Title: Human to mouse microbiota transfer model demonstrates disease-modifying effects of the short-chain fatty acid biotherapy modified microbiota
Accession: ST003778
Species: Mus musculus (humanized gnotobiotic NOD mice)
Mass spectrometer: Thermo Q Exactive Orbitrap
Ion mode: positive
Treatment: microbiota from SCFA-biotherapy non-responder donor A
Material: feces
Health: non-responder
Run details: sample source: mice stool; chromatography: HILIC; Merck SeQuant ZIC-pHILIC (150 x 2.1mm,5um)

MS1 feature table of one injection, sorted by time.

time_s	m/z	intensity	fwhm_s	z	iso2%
758	116.0817	4.7e6	14	-	-
758	231.1345	4.3e6	12	-	-
758	176.1286	3.3e6	13	-	-
758	116.0875	3.1e6	5	-	-
758	701.4941	1.9e6	128	-	-
758	513.2671	1.0e6	25	-	-
759	200.1764	4.6e6	22	-	-
759	138.0527	4.2e6	17	-	-
759	565.1562	3.6e6	21	-	-
759	450.1239	3.4e6	20	-	-
759	224.0557	2.5e6	15	-	-
759	132.0657	1.3e6	19	-	-
759	381.1652	1.2e6	47	-	-
759	411.1755	1.0e6	14	-	-
760	390.1879	2.4e6	11	-	-
760	317.1043	1.4e6	22	-	-
761	117.0681	3.6e6	16	-	-
761	255.1073	3.3e6	38	-	-
761	245.1136	3.0e6	88	-	-
761	229.1549	2.3e6	12	-	-
761	278.1537	2.0e6	15	-	-
761	284.0992	2.0e6	16	-	-
761	308.1609	1.7e6	18	-	-
761	349.1609	1.6e6	15	-	-
761	200.0276	1.5e6	13	-	-
761	389.1674	1.1e6	51	-	-
762	273.1448	4.5e6	17	-	-
762	327.1572	2.3e6	19	-	-
762	332.0759	2.3e6	16	-	-
762	340.1872	2.2e6	15	-	-
762	344.1936	1.5e6	24	-	-
762	197.1009	1.5e6	15	-	-
762	338.0831	1.2e6	25	-	-
762	241.1183	9.6e5	48	-	-
763	116.0641	5.0e6	5	-	-
763	375.1398	3.9e6	25	-	-
763	356.1559	3.3e6	52	-	-
763	268.0930	2.4e6	19	-	-
763	383.1541	2.4e6	24	-	-
763	270.1337	1.6e6	15	-	-
763	327.1919	1.1e6	20	-	-
764	198.0879	4.0e6	22	-	-
764	475.3262	3.7e6	120	-	-
764	379.1714	2.1e6	16	-	-
764	219.1344	1.5e6	24	-	-
764	234.9183	1.4e6	25	-	-
764	324.1153	1.3e6	12	-	-
764	191.1478	1.2e6	12	-	-
764	190.1191	1.1e6	14	-	-
764	278.0641	1.1e6	14	-	-
765	304.1032	2.2e6	82	-	-
765	299.1362	2.2e6	25	-	-
765	421.1638	2.1e6	12	-	-
765	299.1601	1.4e6	22	-	-
766	337.1618	1.4e6	25	-	-
767	215.1032	4.7e6	16	-	-
767	173.0925	3.2e6	25	-	-
767	347.2294	1.4e6	17	-	-
767	303.1552	1.1e6	31	-	-
767	422.1660	1.0e6	19	-	-
767	414.1393	1.0e6	16	-	-
767	345.1794	1.0e6	19	-	-
767	288.2038	3.5e6	22	-	-
767	365.1733	3.0e6	18	-	-
767	128.0709	2.2e6	25	-	-
767	387.1728	1.2e6	13	-	-
767	312.1058	1.0e6	29	-	-
767	238.1289	9.5e5	9	-	-
768	186.1130	3.1e6	15	-	-
768	398.1568	3.0e6	17	-	-
768	361.1106	1.7e6	28	-	-
768	298.1148	1.7e6	21	-	-
768	391.1875	1.5e6	19	-	-
768	382.1706	1.2e6	31	-	-
768	359.1595	1.2e6	46	-	-
769	242.1140	4.0e6	20	-	-
769	143.0819	1.8e6	16	-	-
769	189.0875	1.7e6	14	-	-
770	210.1130	2.7e6	15	-	-
770	259.0921	2.4e6	26	-	-
770	227.1395	1.0e6	35	-	-
771	317.2189	3.4e6	17	-	-
771	410.1662	1.6e6	25	-	-
771	226.0823	1.4e6	17	-	-
771	426.2102	1.3e6	21	-	-
771	347.1806	1.1e6	23	-	-
771	181.0977	1.0e6	14	-	-
771	270.1201	9.7e5	27	-	-
771	133.0497	9.6e5	15	-	-
772	331.1146	2.4e6	21	-	-
772	260.1972	2.1e6	21	-	-
772	168.9465	2.0e6	56	-	-
772	275.0744	1.8e6	25	-	-
772	215.0533	1.3e6	30	-	-
773	174.0876	1.8e6	17	-	-
773	346.1116	1.6e6	30	-	-
773	397.1225	1.6e6	18	-	-
773	272.1612	1.2e6	46	-	-
773	371.1066	1.1e6	13	-	-
773	350.1449	1.0e6	13	-	-
